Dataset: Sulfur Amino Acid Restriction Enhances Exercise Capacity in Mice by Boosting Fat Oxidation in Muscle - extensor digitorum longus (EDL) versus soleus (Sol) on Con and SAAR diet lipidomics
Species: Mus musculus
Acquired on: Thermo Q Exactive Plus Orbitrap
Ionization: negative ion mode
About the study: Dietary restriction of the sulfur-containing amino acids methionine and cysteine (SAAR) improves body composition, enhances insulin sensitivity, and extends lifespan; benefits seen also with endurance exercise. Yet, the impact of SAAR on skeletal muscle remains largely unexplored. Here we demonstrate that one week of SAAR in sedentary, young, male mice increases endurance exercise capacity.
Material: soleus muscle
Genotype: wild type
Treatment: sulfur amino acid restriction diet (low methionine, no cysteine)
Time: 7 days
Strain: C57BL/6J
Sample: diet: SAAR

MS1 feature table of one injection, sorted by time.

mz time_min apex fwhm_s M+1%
731.729 16.82 1.0e5 11 61
767.196 16.82 7.5e4 7 -
742.663 16.85 1.2e5 36 -
847.816 16.85 8.9e4 43 76
537.489 16.87 2.1e5 11 32
638.611 16.87 1.5e5 8 -
758.648 16.87 1.3e5 17 -
693.568 16.87 1.2e5 13 -
592.569 16.87 7.3e4 10 -
283.118 16.87 6.8e4 28 -
665.967 16.89 6.7e4 25 -
656.577 16.92 3.2e5 10 43
620.599 16.92 2.4e5 8 46
727.530 16.92 7.7e4 34 -
601.520 16.92 7.7e4 8 -
357.192 16.92 6.7e4 22 -
521.530 16.94 3.2e5 32 34
766.628 16.94 1.0e5 11 -
699.558 16.94 8.1e4 7 -
833.796 16.94 6.7e4 11 -
449.436 16.96 1.7e5 13 48
742.998 16.96 7.4e4 7 -
807.598 16.96 6.8e4 6 -
709.611 16.99 5.4e5 10 56
646.614 16.99 4.7e5 10 45
631.508 16.99 1.8e5 11 40
806.607 16.99 1.3e5 69 -
985.882 16.99 7.5e4 41 -
301.145 16.99 6.7e4 32 -
529.463 17.01 5.5e5 8 42
549.562 17.01 5.1e5 39 41
580.568 17.01 6.6e4 6 -
789.770 17.03 2.7e5 10 49
664.625 17.03 2.0e5 11 -
939.850 17.03 1.6e5 129 -
639.631 17.03 1.6e5 43 44
760.298 17.03 1.6e5 18 54
577.557 17.03 9.5e4 21 -
744.282 17.03 9.2e4 20 -
747.479 17.03 8.8e4 11 88
735.399 17.03 7.3e4 6 -
967.881 17.06 1.2e5 99 71
657.524 17.08 1.8e5 10 52
690.642 17.10 2.5e5 10 42
559.453 17.10 1.8e5 20 46
752.675 17.10 1.5e5 11 -
731.585 17.10 1.4e5 8 53
758.942 17.10 1.1e5 18 -
713.668 17.10 7.7e4 31 -
857.594 17.10 7.5e4 52 -
573.468 17.13 3.5e5 38 47
829.801 17.13 1.6e5 14 65
729.713 17.13 9.7e4 8 -
726.665 17.15 2.5e5 10 -
575.578 17.15 1.5e5 8 58
683.640 17.15 8.5e4 8 -
791.637 17.15 6.7e4 67 -
707.585 17.17 5.9e5 13 48
653.469 17.17 1.4e5 8 -
753.681 17.17 8.3e4 8 -
283.416 17.17 7.8e4 67 -
683.540 17.17 7.8e4 8 -
723.542 17.17 7.6e4 57 -
527.447 17.17 7.4e4 6 -
597.583 17.20 1.1e5 24 -
255.363 17.20 7.8e4 110 -
738.663 17.20 7.8e4 7 -
551.504 17.20 7.7e4 18 -
593.552 17.20 7.3e4 13 -
990.628 17.22 2.1e5 13 48
634.615 17.22 1.8e5 8 36
309.280 17.22 9.7e4 232 -
780.392 17.22 9.4e4 8 -
803.786 17.22 7.2e4 8 -
679.637 17.24 3.3e5 18 44
670.592 17.24 2.5e5 8 52
697.611 17.24 1.8e5 8 59
894.370 17.24 1.3e5 10 -
822.757 17.24 1.1e5 7 -
709.590 17.24 7.9e4 8 -
431.337 17.24 7.1e4 18 -
407.282 17.24 7.0e4 69 -
795.738 17.27 7.1e4 6 -
720.652 17.29 1.2e5 10 -
745.744 17.29 9.6e4 28 -
723.594 17.29 7.2e4 49 -
681.678 17.31 1.2e5 42 -
930.715 17.31 9.8e4 11 -
615.550 17.31 9.7e4 39 -
678.642 17.34 1.2e5 10 -
591.572 17.34 1.0e5 38 -
796.705 17.34 7.5e4 10 -
403.264 17.34 6.7e4 105 -
463.452 17.34 6.6e4 14 -
748.486 17.36 1.1e5 35 64
766.694 17.36 7.6e4 10 -
589.593 17.36 6.8e4 13 -
817.801 17.36 6.7e4 11 -
733.601 17.38 1.2e5 11 -
828.649 17.38 7.2e4 7 -
